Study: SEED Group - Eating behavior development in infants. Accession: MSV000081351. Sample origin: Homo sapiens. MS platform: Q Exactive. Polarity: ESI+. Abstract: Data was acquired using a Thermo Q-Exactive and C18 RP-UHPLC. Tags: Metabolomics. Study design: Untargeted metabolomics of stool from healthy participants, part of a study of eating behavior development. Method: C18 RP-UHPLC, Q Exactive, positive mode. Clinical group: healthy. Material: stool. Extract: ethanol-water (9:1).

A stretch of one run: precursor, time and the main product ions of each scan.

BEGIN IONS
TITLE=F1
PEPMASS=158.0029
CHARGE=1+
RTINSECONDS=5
55.935 58
78.997 98
97.008 440
106.992 488
125.003 999
128.951 69
135.945 33
146.961 37
END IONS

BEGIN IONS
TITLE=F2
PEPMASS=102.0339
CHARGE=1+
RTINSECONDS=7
55.055 22
56.965 999
60.045 32
60.958 26
70.013 119
78.997 27
79.018 635
84.960 223
85.028 24
88.023 240
97.008 174
END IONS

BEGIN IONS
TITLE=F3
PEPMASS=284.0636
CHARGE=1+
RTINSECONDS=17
86.097 27
98.975 24
104.107 103
132.102 24
133.034 27
145.043 27
153.100 66
157.034 38
175.045 25
177.061 27
179.022 34
195.110 65
205.056 999
206.057 323
207.018 40
207.053 109
244.079 28
284.064 454
END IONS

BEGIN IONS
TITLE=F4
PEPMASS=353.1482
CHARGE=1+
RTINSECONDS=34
56.965 32
112.991 20
115.006 21
133.017 74
151.028 26
171.033 23
173.048 31
189.043 95
191.059 435
207.054 20
209.070 88
219.054 999
220.057 30
237.064 115
307.142 141
END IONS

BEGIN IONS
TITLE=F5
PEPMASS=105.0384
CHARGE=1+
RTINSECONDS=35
56.965 999
58.066 49
59.050 335
60.958 21
69.034 33
71.952 41
74.975 22
76.018 114
82.018 67
84.015 26
85.023 82
87.044 25
91.023 44
94.041 39
96.033 121
105.038 305
END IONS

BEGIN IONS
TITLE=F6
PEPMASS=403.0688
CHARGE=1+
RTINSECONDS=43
84.960 65
98.084 33
124.076 43
125.006 80
137.083 43
176.049 117
193.017 999
194.020 32
211.028 699
221.012 82
239.023 456
257.033 436
315.148 177
339.054 61
357.064 96
367.049 34
385.060 219
403.070 94
END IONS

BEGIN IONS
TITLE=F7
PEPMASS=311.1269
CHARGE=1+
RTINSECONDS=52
72.081 48
84.960 143
89.060 45
120.081 44
170.049 45
188.059 129
190.074 42
193.017 35
198.044 178
216.020 72
216.054 999
217.058 39
234.065 308
239.022 65
248.128 109
276.123 111
294.133 123
311.127 105
END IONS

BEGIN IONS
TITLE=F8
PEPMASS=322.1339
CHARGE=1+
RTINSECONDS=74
56.965 29
157.023 173
159.028 226
163.028 80
189.043 49
198.049 51
207.054 111
229.083 35
230.075 159
233.070 124
234.072 44
248.086 45
251.080 67
263.136 44
277.095 136
303.141 999
304.144 282
322.133 276
END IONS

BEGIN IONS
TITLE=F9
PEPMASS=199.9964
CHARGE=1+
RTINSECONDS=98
56.965 306
83.981 73
84.960 100
92.986 75
126.091 83
128.951 75
132.009 144
141.015 358
150.020 321
161.958 89
171.033 104
176.981 999
180.038 113
182.117 87
189.043 762
194.991 190
198.049 297
199.996 793
END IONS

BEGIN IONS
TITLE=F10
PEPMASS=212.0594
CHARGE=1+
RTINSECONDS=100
56.965 418
83.981 45
84.960 40
86.096 36
92.986 57
132.009 103
141.015 282
150.020 330
161.958 105
170.963 49
171.033 162
180.038 96
189.043 999
190.046 46
194.117 46
198.049 477
203.022 63
207.054 568
END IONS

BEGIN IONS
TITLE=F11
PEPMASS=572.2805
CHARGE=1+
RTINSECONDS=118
249.037 29
277.097 41
321.119 32
365.149 45
393.210 999
394.215 68
499.262 450
500.274 30
527.200 163
528.289 40
572.279 756
END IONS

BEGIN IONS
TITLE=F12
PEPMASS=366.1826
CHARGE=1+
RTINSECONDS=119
90.977 74
125.005 40
131.063 126
137.084 31
138.055 36
138.091 39
167.064 36
233.069 34
307.161 45
321.122 93
324.200 20
343.881 50
347.168 999
348.172 344
349.172 35
366.181 386
END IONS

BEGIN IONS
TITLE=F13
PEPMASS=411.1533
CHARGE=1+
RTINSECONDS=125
163.028 67
189.043 75
207.054 145
233.070 248
251.080 113
259.085 40
277.095 197
321.122 174
365.148 999
366.152 81
END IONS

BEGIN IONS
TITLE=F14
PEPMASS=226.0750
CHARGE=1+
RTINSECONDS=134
56.965 95
84.960 96
90.977 45
94.041 50
107.086 24
119.056 40
174.985 110
177.022 31
180.102 30
184.969 999
185.048 180
185.969 40
203.022 22
203.059 734
203.938 25
204.063 24
207.985 79
221.070 190
END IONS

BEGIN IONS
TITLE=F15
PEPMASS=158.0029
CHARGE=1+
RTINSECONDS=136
78.997 78
94.041 34
97.008 424
106.992 447
125.002 999
END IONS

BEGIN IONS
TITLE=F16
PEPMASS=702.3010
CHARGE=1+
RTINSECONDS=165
138.055 28
145.017 31
163.028 119
181.039 21
189.043 107
207.054 201
233.070 382
251.080 179
259.085 40
277.096 312
303.111 81
321.122 82
347.138 38
365.148 40
409.174 36
453.201 78
497.227 999
498.231 86
END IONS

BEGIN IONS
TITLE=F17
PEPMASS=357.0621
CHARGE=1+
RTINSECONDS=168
73.047 443
75.026 21
91.057 597
268.991 153
287.001 100
288.981 20
324.999 29
326.978 82
339.052 914
340.052 122
341.031 173
342.032 22
343.010 244
344.011 30
344.989 138
346.968 33
357.062 999
END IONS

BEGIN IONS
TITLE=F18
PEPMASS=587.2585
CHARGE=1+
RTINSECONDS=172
145.017 41
163.028 151
189.043 172
207.054 264
233.070 525
251.080 246
259.085 58
277.096 444
303.111 81
321.122 148
347.139 85
365.149 60
391.166 34
409.174 33
453.201 39
497.227 91
541.253 999
542.257 110
END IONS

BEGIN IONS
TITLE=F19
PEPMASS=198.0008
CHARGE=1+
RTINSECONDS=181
56.965 21
84.960 62
106.992 58
125.003 125
152.107 28
156.974 80
158.003 54
174.985 999
175.984 23
176.013 34
179.990 37
198.001 372
END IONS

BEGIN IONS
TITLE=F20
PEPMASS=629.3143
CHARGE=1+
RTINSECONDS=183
163.028 6
189.043 5
207.056 8
233.070 22
251.080 7
277.094 13
485.301 26
570.315 28
571.325 7
629.315 999
END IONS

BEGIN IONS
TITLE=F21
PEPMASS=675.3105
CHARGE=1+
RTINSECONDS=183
119.001 80
163.028 383
189.043 291
207.054 662
233.070 997
251.080 546
259.085 135
277.095 701
303.111 137
321.122 229
347.137 100
365.148 158
391.164 85
409.174 90
435.189 71
585.280 82
629.306 999
630.311 81
END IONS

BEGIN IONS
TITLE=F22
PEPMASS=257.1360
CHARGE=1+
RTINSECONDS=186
57.070 25
184.052 619
202.063 138
234.952 999
252.962 54
257.136 184
END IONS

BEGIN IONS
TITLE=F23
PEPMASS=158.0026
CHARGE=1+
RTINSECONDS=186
78.997 89
97.008 439
106.992 468
125.003 999
END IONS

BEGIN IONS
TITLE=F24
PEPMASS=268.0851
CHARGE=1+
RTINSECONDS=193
72.081 36
73.065 33
84.081 36
117.091 47
146.060 22
171.033 58
189.043 50
209.048 56
212.074 27
227.059 435
228.062 22
244.936 41
245.070 999
246.073 46
258.101 21
263.080 406
264.084 22
END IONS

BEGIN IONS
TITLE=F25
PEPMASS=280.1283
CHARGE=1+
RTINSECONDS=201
56.050 21
95.049 32
105.033 999
120.044 25
125.096 24
149.060 24
163.087 548
164.090 26
174.091 31
191.081 597
192.085 32
201.033 36
227.049 35
229.029 30
234.951 113
253.065 64
257.967 89
280.128 139
END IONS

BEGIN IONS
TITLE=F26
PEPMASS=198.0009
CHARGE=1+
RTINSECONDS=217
56.965 36
84.960 25
95.086 26
97.008 30
106.992 86
123.080 27
125.003 202
156.974 79
158.003 98
174.985 999
175.984 26
176.013 52
179.990 38
198.001 369
END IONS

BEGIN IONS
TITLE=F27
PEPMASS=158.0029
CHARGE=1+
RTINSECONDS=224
78.997 80
97.008 436
106.992 436
125.002 999
END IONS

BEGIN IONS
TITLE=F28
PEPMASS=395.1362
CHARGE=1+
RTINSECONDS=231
81.070 22
89.060 29
93.070 21
95.049 21
150.055 22
275.125 32
295.108 999
296.112 52
321.088 346
335.147 44
END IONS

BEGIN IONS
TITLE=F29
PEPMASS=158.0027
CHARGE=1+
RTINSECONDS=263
69.070 22
78.997 79
97.008 429
106.992 439
125.002 999
143.064 22
END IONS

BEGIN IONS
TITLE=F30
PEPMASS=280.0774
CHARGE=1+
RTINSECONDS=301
127.012 36
165.070 999
166.073 308
167.077 37
201.028 134
202.031 37
234.951 26
241.101 180
242.108 239
243.112 92
257.968 23
280.078 288
END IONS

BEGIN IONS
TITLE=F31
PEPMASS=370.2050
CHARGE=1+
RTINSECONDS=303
67.055 402
79.054 346
81.070 628
89.060 445
91.054 488
93.070 381
95.086 395
105.070 862
116.071 343
119.086 865
122.027 999
123.117 368
132.011 795
133.101 634
147.117 380
189.164 954
310.183 586
324.199 415
END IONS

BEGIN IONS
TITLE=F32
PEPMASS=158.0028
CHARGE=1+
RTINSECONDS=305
56.965 23
78.997 81
97.008 435
106.992 425
112.112 22
125.002 999
END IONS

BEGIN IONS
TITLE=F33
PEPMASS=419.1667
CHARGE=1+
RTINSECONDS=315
81.069 59
123.117 69
221.154 34
337.111 51
355.124 47
364.131 36
373.136 512
374.138 37
382.142 24
391.146 999
392.149 76
396.151 23
409.157 105
414.162 54
END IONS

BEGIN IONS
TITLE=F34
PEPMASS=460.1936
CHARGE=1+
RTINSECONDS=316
337.111 33
355.123 21
373.135 209
391.146 999
392.149 86
396.151 61
409.157 86
414.162 167
END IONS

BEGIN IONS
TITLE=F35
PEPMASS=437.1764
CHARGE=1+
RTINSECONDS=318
69.034 90
95.086 31
243.122 46
337.112 29
373.136 153
391.146 999
392.150 83
396.151 38
409.157 111
414.163 155
432.174 56
END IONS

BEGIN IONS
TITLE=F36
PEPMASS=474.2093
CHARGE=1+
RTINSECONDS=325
131.083 24
173.132 49
351.128 51
369.140 55
387.151 433
388.154 28
405.162 999
406.165 68
410.167 63
423.172 86
428.178 134
END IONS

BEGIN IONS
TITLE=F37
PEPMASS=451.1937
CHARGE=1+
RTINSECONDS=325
351.129 37
369.140 42
387.151 325
388.153 25
391.208 33
405.162 999
406.165 90
410.166 53
423.173 122
428.179 165
446.190 63
END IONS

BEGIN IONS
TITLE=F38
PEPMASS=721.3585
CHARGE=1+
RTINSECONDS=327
89.060 56
133.086 27
232.979 52
250.989 82
351.127 48
369.140 48
386.291 32
387.151 394
388.155 32
405.162 999
406.165 68
409.300 26
423.172 123
447.190 31
583.350 73
601.360 150
602.361 22
699.324 38
END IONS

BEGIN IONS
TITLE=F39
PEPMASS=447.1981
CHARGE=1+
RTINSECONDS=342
249.185 37
365.144 82
383.156 138
392.161 96
392.664 33
401.167 885
401.669 54
402.171 62
419.177 999
420.181 77
424.183 29
437.188 94
442.193 41
END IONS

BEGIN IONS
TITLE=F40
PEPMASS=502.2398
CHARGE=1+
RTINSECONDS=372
89.060 22
379.159 82
397.171 142
415.183 999
416.186 79
433.193 868
434.196 71
438.199 52
451.204 78
456.209 60
END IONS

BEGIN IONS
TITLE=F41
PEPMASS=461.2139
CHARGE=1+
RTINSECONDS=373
134.027 25
379.159 100
397.172 220
397.674 45
406.177 153
406.679 64
415.183 999
415.684 30
416.186 93
433.193 539
434.196 51
438.197 25
451.204 46
END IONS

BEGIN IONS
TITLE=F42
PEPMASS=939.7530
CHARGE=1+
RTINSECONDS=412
87.044 23
89.060 34
321.210 348
339.221 999
340.223 49
357.231 755
358.235 46
375.242 69
639.487 319
640.491 41
END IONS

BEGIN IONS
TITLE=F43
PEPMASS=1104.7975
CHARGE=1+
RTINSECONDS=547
57.070 22
71.086 29
81.070 23
87.044 25
89.060 68
95.085 34
133.086 35
199.169 285
227.201 999
228.204 46
255.232 270
END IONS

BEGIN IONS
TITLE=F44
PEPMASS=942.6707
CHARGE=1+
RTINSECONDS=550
57.070 45
71.086 23
87.044 22
89.060 59
199.169 97
227.201 999
228.204 40
255.232 121
285.206 103
END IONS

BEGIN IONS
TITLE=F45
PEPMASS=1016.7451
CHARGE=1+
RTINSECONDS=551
57.070 24
89.060 22
95.085 20
199.169 128
227.201 999
228.204 44
255.232 114
END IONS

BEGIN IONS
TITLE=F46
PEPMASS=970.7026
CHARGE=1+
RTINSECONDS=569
57.071 21
59.050 42
67.055 29
73.029 73
81.070 27
87.044 35
89.060 32
95.086 40
171.137 35
199.133 237
199.169 38
215.128 139
227.201 999
255.232 290
283.262 93
285.206 33
447.352 21
END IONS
